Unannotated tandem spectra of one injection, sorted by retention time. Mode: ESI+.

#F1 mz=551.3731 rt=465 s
91.0565;17
153.0873;14
177.0898;10
270.1651;10
321.2115;9
448.2916;11
511.3414;12
548.3922;15
549.3784;58
551.3676;100

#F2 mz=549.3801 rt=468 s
203.1836;5
211.0922;8
235.1309;4
272.8863;5
349.1897;5
423.3163;5
437.8207;4
546.3157;6
547.3560;36
549.3746;100

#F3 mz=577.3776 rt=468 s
97.0280;9
174.1400;8
200.1589;7
253.1607;8
262.1520;11
263.1595;9
346.2431;8
413.2908;9
575.3937;80
577.3795;100

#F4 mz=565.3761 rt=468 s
95.0847;17
151.0831;14
189.0934;14
193.1300;19
252.1209;16
467.3582;16
549.4288;16
562.4146;21
563.3923;53
565.3711;100

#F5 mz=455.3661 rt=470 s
109.1040;49
123.0859;49
137.1324;68
177.1720;51
185.1305;80
199.1348;53
395.3246;68
437.3376;100
453.3272;85
453.3704;57

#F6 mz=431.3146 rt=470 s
111.0799;6
127.0761;6
203.1833;7
209.1335;7
322.2421;12
329.2515;6
368.1812;6
395.3009;6
415.7240;6
431.3175;100

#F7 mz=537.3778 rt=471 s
97.1110;22
143.1002;21
161.1003;21
167.1099;22
195.1364;21
336.2223;20
384.2247;24
489.3420;22
519.3375;20
535.3630;100

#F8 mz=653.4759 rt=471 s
211.0936;13
420.2940;4
465.3360;6
465.3817;7
615.4186;8
635.4269;4
650.4806;8
651.4421;40
651.5050;13
653.4717;100

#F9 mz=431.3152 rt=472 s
123.0769;4
146.1020;3
178.1218;4
196.1794;3
311.2597;3
321.2448;11
343.2185;4
345.3036;3
375.2106;3
431.3124;100

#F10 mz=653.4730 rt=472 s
211.0941;11
231.1405;9
309.2546;6
399.2375;6
493.3545;12
650.4481;20
650.4844;10
651.3234;7
651.4510;66
653.4787;100

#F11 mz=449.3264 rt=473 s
121.0664;5
159.1254;4
180.1136;4
181.0477;4
263.1332;4
370.6767;4
411.3564;4
447.3013;7
447.3391;5
449.3252;100

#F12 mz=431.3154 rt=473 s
201.1602;9
229.1100;7
229.1907;7
267.8909;8
321.2339;14
355.3419;7
395.3623;26
413.3723;28
429.3766;10
431.3132;100

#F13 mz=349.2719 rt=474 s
93.0710;5
117.0728;6
177.0087;8
187.1520;8
197.0707;5
219.0184;7
284.0631;8
287.0694;5
339.3115;5
349.2710;100

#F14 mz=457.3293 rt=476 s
151.0753;7
163.1064;6
175.1294;6
273.2267;6
321.2555;6
323.2357;7
352.1835;6
378.3717;7
393.3246;6
457.3313;100

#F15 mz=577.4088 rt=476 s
148.0436;5
211.0950;6
223.0887;6
263.1646;7
344.2409;6
431.2805;5
472.3257;7
574.3831;9
575.3832;36
577.4021;100

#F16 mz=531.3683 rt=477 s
159.1215;5
189.1685;9
195.0984;7
259.1640;10
408.2408;5
417.3086;6
519.2753;5
529.3474;14
529.3857;12
531.3664;100

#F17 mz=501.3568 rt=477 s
138.0285;6
226.9650;6
227.1303;7
228.1372;6
303.1013;6
361.1784;6
419.3304;6
498.3648;17
499.3814;52
501.3564;100

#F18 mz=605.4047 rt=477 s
107.0874;6
121.1002;10
143.1106;10
161.1385;6
533.3784;6
590.4243;7
602.4285;6
603.4180;51
603.4874;8
605.4017;100

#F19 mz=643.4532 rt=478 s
317.1731;28
347.2061;13
369.2385;12
453.3587;14
468.3784;11
483.3721;13
640.4609;16
641.4431;44
641.4919;29
643.4546;100

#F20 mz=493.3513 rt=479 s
93.0698;7
111.0777;5
125.0950;11
327.1658;5
453.3238;6
490.3146;8
490.3673;5
491.3307;16
491.3728;19
493.3512;100

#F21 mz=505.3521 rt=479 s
109.1024;5
147.0434;14
148.0540;8
157.0184;5
157.1171;6
205.0850;8
349.2777;6
379.2834;10
503.3306;94
505.3470;100

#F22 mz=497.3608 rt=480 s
139.0065;15
193.0494;14
301.2151;13
311.2970;13
381.2835;24
382.2802;21
439.3075;15
494.3538;21
495.3493;56
497.3583;100

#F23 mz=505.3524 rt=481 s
95.0474;3
107.0859;2
147.0415;12
161.0530;2
223.1290;3
249.1064;3
379.2766;4
503.2888;3
503.3333;16
505.3509;100

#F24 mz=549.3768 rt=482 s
166.0660;11
249.1716;10
259.1596;12
275.1629;10
321.2399;11
503.3732;12
546.3970;11
547.3574;35
547.3876;38
549.3738;100

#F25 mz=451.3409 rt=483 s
136.0060;3
139.0846;4
157.1015;3
174.1385;3
211.1318;3
361.3070;3
409.3197;4
435.3225;3
449.3228;57
451.3385;100

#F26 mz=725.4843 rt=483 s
121.1061;10
227.1290;13
400.2390;12
403.2108;11
429.2616;14
509.4083;9
722.4791;24
723.5024;61
723.5906;10
725.4829;100

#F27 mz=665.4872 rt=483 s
213.1211;8
223.0893;6
251.1397;7
353.2296;8
363.2103;7
409.2516;6
593.3964;5
662.4548;9
663.4597;46
665.4917;100

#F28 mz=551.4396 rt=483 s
157.0990;9
168.0633;8
171.0582;8
405.2930;8
424.2138;9
473.3803;8
533.3798;9
548.4163;7
549.3761;100
551.4392;95

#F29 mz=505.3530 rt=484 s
107.0864;1
145.1073;1
223.1340;1
249.1087;2
279.2357;1
379.3083;1
485.3522;1
503.3304;4
503.3687;8
505.3497;100

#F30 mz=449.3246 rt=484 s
110.0404;2
177.1651;2
223.1443;2
231.2373;2
269.0973;2
291.1977;1
433.3293;2
447.3006;3
447.3454;2
449.3222;100

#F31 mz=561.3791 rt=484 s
135.0478;3
249.1094;27
250.1098;3
261.1461;4
263.1613;11
305.1346;8
313.2728;3
320.6720;3
559.3939;38
561.3767;100

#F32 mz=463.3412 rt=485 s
95.0856;8
137.0956;12
199.1572;7
261.1824;8
381.3604;8
409.3475;12
423.3318;8
461.3225;29
461.3605;28
463.3361;100

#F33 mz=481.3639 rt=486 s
151.1512;4
177.0851;5
184.0711;4
209.1203;8
321.3080;5
465.3672;4
478.3624;7
479.3374;12
479.3707;17
481.3639;100

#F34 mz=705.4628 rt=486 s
235.0927;8
305.1397;7
405.2299;6
447.2704;6
531.3675;8
635.4247;6
701.4947;6
702.4643;13
703.4805;45
705.4540;100

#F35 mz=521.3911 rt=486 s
95.0877;17
99.0433;16
147.1148;17
337.2319;18
342.0925;15
351.1763;15
355.2541;15
463.3552;41
475.3321;17
519.3740;100

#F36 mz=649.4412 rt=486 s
250.1506;5
363.2220;5
395.2083;10
455.3758;5
477.3666;6
479.3584;5
646.4431;5
646.4873;5
647.4351;26
649.4456;100

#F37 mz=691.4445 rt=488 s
209.0822;9
435.1988;11
467.3813;5
503.3349;5
505.3507;17
506.3494;6
533.3733;7
617.4440;4
689.4583;42
691.4421;100

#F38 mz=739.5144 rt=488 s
195.0994;3
339.1352;3
493.3303;7
565.3368;3
688.4401;3
735.4874;3
736.4988;12
737.4404;4
737.5035;22
739.5112;100

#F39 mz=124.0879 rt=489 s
107.0669;6
124.0874;100

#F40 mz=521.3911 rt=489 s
221.1203;6
251.1320;5
463.3503;25
464.3492;6
490.8068;7
518.3435;7
518.3755;5
519.3641;84
519.4720;6
521.3872;100

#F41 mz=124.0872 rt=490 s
123.0909;43
124.0456;3
124.0858;100

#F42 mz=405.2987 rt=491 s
95.0800;3
97.1041;2
121.0975;2
149.0559;6
167.0709;2
205.1835;3
303.0487;2
403.2752;4
403.3668;3
405.2983;100

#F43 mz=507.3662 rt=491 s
147.0788;1
195.0956;3
217.1988;2
242.1131;2
311.2840;1
321.2380;2
470.2672;2
491.3936;2
505.3825;6
507.3672;100

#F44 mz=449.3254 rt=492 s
139.1111;2
151.0722;2
175.1125;3
177.1259;4
195.1413;2
211.1354;3
374.2715;2
447.3140;4
447.3445;2
449.3242;100

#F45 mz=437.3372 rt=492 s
93.0683;3
99.0804;3
121.1071;3
137.1332;3
181.1574;4
203.1824;3
223.0642;3
389.2661;4
435.3037;12
437.3342;100

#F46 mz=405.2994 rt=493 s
151.0744;8
161.1327;12
172.1017;5
179.1126;9
189.1814;12
238.0015;8
257.0649;6
319.0934;7
369.2443;7
405.2973;100

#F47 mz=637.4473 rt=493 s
183.1010;2
291.1563;2
331.2408;1
382.2227;2
467.3716;2
493.3263;1
619.4226;2
634.4419;3
635.4409;19
637.4438;100

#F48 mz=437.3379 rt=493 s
127.0733;4
152.1226;5
259.0857;4
259.2414;4
292.1859;4
301.2190;4
366.2250;4
435.1022;4
435.3153;11
437.3366;100

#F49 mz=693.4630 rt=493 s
139.1115;9
249.1089;10
250.1164;11
412.3681;10
449.3202;8
465.3561;10
689.4595;12
690.4792;24
691.4783;100
693.4655;75

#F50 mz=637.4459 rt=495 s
101.0674;2
193.1228;3
305.1747;2
493.3387;3
494.3344;2
605.4847;2
634.4462;4
635.4489;11
635.4984;4
637.4454;100

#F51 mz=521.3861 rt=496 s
112.1221;2
170.0252;2
181.1169;2
191.1082;3
201.1333;3
205.1705;2
209.1154;6
405.3100;3
519.3703;12
521.3813;100

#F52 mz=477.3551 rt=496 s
189.1299;4
348.2231;4
439.2356;4
440.3482;4
441.3672;4
443.3835;6
461.3409;6
474.3916;4
475.3394;32
477.3532;100

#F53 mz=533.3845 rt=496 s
101.0710;3
125.0665;3
142.0778;3
170.1105;3
183.0269;5
218.0106;3
221.1116;6
250.1124;5
531.3674;25
533.3837;100

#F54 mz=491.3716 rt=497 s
111.0823;4
171.1161;4
183.1022;4
217.1234;4
221.1177;4
235.1306;52
236.1316;7
416.7061;4
489.3553;16
491.3686;100

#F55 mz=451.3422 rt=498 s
109.1016;10
121.0982;6
141.1007;5
169.0861;6
187.1106;6
278.1411;4
433.3404;5
434.3248;5
449.3486;8
451.3384;100

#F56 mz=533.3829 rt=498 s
99.0461;4
147.0831;4
157.1086;3
183.0956;3
231.1410;3
247.0974;4
279.1563;3
530.3961;4
531.3684;27
533.3799;100

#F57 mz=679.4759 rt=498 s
221.1475;8
234.1348;8
360.2308;7
405.1182;7
455.2783;7
491.3730;9
631.4435;7
676.4617;13
677.4528;60
679.4779;100

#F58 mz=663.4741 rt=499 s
319.1832;12
347.2164;14
368.7289;10
405.2335;14
408.2463;14
465.3170;11
599.4241;11
660.4522;18
660.4853;17
661.4697;100

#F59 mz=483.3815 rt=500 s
95.0473;4
101.0625;8
133.1069;5
193.1223;14
211.1337;20
211.1913;5
285.1944;5
468.3907;5
481.3594;18
483.3802;100

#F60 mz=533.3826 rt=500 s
159.0806;4
177.0916;5
257.1523;4
277.1396;13
277.1828;4
279.1610;6
281.9749;5
531.3701;22
531.4087;10
533.3817;100

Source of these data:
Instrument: maXis
Run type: blank
Method: C18 reverse phase, ESI positive, maXis
Title: Shiseido skin samples
Tags: skin, beauty products
Accession: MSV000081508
